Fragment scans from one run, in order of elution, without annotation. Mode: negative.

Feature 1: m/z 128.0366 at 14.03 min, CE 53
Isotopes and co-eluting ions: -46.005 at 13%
61.978 (35%); 91.976 (39%); 99.048 (45%); 128.037 (100%)

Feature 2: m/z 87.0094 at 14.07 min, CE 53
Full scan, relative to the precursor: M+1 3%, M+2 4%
61.073 (18%); 79.107 (16%); 81.985 (18%); 87.010 (100%)

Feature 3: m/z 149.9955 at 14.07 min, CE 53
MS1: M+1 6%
50.721 (57%); 51.068 (55%); 52.538 (66%); 56.930 (65%); 60.634 (67%); 62.821 (68%); 66.715 (71%); 67.127 (62%); 149.996 (100%)

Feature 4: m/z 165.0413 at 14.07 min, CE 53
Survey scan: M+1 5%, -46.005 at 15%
53.500 (16%); 54.074 (13%); 60.281 (14%); 66.514 (13%); 71.297 (14%); 75.009 (100%); 165.041 (54%)

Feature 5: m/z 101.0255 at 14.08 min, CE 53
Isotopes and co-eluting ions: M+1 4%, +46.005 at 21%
50.023 (72%); 57.587 (88%); 58.747 (96%); 58.858 (76%); 93.940 (96%); 96.715 (100%)

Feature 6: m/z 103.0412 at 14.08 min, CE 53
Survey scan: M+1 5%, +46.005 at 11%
56.400 (40%); 56.782 (33%); 72.009 (45%); 74.025 (100%); 81.985 (48%)

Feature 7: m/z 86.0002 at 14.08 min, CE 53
51.382 (48%); 53.347 (49%); 62.557 (70%); 65.366 (54%); 73.252 (62%); 78.334 (59%); 86.000 (100%)

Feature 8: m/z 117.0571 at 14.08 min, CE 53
91.005 (48%); 91.975 (61%); 99.093 (44%); 99.927 (100%)

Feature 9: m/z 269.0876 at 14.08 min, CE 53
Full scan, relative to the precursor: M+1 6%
51.264 (52%); 71.883 (66%); 76.817 (55%); 79.927 (55%); 89.025 (100%); 98.539 (67%); 112.338 (57%); 117.734 (61%); 141.197 (61%); 197.485 (56%)

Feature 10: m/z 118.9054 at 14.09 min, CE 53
53.362 (77%); 59.928 (83%); 61.976 (81%); 91.030 (100%)

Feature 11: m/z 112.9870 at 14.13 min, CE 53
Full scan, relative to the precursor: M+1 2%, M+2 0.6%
51.175 (4%); 52.118 (6%); 58.204 (5%); 67.995 (5%); 68.996 (100%); 85.030 (8%); 91.311 (6%)

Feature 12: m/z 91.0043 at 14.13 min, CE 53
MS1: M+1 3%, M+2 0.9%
51.467 (79%); 57.057 (86%); 57.346 (79%); 58.275 (100%); 80.498 (97%); 84.462 (98%)

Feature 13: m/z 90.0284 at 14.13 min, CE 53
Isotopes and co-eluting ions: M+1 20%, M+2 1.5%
50.337 (3%); 51.751 (3%); 90.028 (100%)

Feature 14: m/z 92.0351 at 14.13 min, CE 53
56.676 (4%); 61.144 (4%); 89.651 (4%); 89.858 (4%); 92.035 (100%)

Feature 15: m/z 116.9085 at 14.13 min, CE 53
50.962 (28%); 71.050 (40%); 73.029 (45%); 99.927 (100%)

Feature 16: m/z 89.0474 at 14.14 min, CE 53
71.014 (100%); 87.009 (58%)

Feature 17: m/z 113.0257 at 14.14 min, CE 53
66.062 (6%); 68.996 (100%); 85.030 (8%); 113.026 (11%)

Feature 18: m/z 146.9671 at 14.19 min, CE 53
61.988 (100%); 89.025 (20%); 91.976 (9%); 102.950 (9%)

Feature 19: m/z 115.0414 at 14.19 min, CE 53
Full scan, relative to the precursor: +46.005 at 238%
62.717 (69%); 63.880 (65%); 102.934 (100%)

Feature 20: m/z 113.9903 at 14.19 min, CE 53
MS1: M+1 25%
91.530 (100%)

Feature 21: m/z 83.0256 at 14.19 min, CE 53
53.784 (47%); 65.400 (42%); 72.890 (50%); 83.026 (100%)

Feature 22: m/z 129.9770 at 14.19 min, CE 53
53.511 (33%); 59.153 (31%); 61.988 (100%); 86.839 (34%); 95.726 (37%); 119.650 (41%)

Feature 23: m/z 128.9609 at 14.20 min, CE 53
84.944 (100%); 91.659 (52%); 116.014 (55%)

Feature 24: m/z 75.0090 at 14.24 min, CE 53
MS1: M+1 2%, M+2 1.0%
50.244 (7%); 55.376 (7%); 55.620 (7%); 59.829 (9%); 61.999 (7%); 75.009 (100%)

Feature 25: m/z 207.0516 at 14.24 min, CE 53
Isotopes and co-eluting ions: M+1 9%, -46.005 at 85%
53.079 (67%); 54.762 (78%); 59.285 (88%); 61.396 (83%); 61.400 (100%); 95.717 (92%); 116.671 (91%); 143.562 (90%)

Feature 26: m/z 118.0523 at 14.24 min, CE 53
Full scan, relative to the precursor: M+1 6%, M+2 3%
54.977 (36%); 74.025 (100%); 113.811 (40%)

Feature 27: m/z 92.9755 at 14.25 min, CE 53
63.051 (79%); 65.015 (100%)

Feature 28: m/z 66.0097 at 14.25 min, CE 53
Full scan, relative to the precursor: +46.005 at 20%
52.560 (5%); 66.010 (100%)

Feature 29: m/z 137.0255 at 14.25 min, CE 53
53.954 (16%); 81.910 (20%); 93.035 (100%)

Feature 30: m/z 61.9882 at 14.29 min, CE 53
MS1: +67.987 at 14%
61.988 (100%)

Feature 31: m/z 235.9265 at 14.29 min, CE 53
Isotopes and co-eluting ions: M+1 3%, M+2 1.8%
59.251 (87%); 69.201 (85%); 80.119 (93%); 83.357 (100%)

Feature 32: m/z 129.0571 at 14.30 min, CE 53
55.606 (68%); 75.987 (72%); 84.909 (87%); 84.944 (100%); 91.522 (81%); 110.625 (84%)

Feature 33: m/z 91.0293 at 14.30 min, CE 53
50.502 (17%); 52.137 (18%); 60.105 (22%); 68.373 (22%); 75.278 (22%); 86.511 (24%); 89.349 (28%); 91.030 (100%)

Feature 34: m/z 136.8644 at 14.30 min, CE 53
61.053 (17%); 81.079 (22%); 91.057 (19%); 91.974 (33%); 93.035 (91%); 118.838 (20%); 136.864 (100%)

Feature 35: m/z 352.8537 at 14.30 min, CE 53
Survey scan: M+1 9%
91.976 (100%); 97.044 (57%); 137.137 (53%); 188.819 (59%); 319.064 (68%)

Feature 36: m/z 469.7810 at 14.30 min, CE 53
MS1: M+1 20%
91.976 (92%); 201.844 (100%); 381.387 (94%); 387.236 (91%)

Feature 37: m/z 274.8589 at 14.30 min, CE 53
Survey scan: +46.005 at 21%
52.459 (63%); 55.380 (68%); 78.558 (84%); 84.689 (74%); 91.972 (72%); 102.586 (68%); 165.104 (96%); 179.594 (84%); 186.825 (100%)

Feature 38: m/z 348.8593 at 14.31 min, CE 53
59.331 (52%); 68.008 (47%); 91.975 (100%); 94.743 (52%); 97.716 (52%); 247.594 (59%)

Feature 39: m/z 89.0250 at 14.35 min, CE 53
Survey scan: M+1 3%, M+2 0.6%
71.014 (3%); 87.009 (2%); 89.025 (100%)

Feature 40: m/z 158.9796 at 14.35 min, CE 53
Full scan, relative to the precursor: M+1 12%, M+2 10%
55.941 (7%); 78.933 (8%); 102.990 (100%); 122.108 (9%); 130.985 (66%)

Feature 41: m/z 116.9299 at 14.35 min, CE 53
60.270 (17%); 65.242 (18%); 67.369 (19%); 99.927 (100%); 116.930 (58%)

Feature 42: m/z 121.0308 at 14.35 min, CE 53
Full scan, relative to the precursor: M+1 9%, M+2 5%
54.041 (16%); 57.954 (20%); 118.957 (18%); 121.031 (100%)

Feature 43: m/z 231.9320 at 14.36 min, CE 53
58.073 (88%); 83.934 (100%); 84.034 (99%); 133.163 (98%)

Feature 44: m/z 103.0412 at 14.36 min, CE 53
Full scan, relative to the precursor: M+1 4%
66.000 (72%); 75.557 (100%); 76.977 (70%); 85.021 (74%)

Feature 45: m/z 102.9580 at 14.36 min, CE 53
59.014 (100%); 73.030 (26%); 82.904 (13%)

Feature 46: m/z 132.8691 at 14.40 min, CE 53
64.987 (6%); 66.363 (7%); 85.462 (6%); 91.974 (7%); 132.869 (100%)

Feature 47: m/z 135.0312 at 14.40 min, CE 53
66.930 (12%); 72.993 (21%); 75.009 (100%); 89.025 (17%); 135.031 (49%)

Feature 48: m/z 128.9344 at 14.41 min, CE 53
54.374 (52%); 55.733 (47%); 56.803 (52%); 84.943 (100%); 104.747 (52%); 122.705 (56%)

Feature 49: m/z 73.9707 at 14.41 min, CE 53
73.971 (100%)

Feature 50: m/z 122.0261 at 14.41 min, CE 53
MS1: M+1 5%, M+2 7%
61.988 (100%); 70.755 (45%); 83.203 (49%); 91.499 (46%); 94.031 (63%)

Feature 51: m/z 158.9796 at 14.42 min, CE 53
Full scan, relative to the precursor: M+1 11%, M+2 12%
60.066 (35%); 73.030 (60%); 79.095 (37%); 79.979 (36%); 104.987 (100%); 149.814 (39%); 150.066 (43%)

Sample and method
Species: Rattus norvegicus
Instrument: Thermo Q Exactive Orbitrap
Treatment: vehicle (saline)
Material: serum
Health: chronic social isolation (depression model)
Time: 3 weeks treatment
Sample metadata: group: Chronic social isolation
Data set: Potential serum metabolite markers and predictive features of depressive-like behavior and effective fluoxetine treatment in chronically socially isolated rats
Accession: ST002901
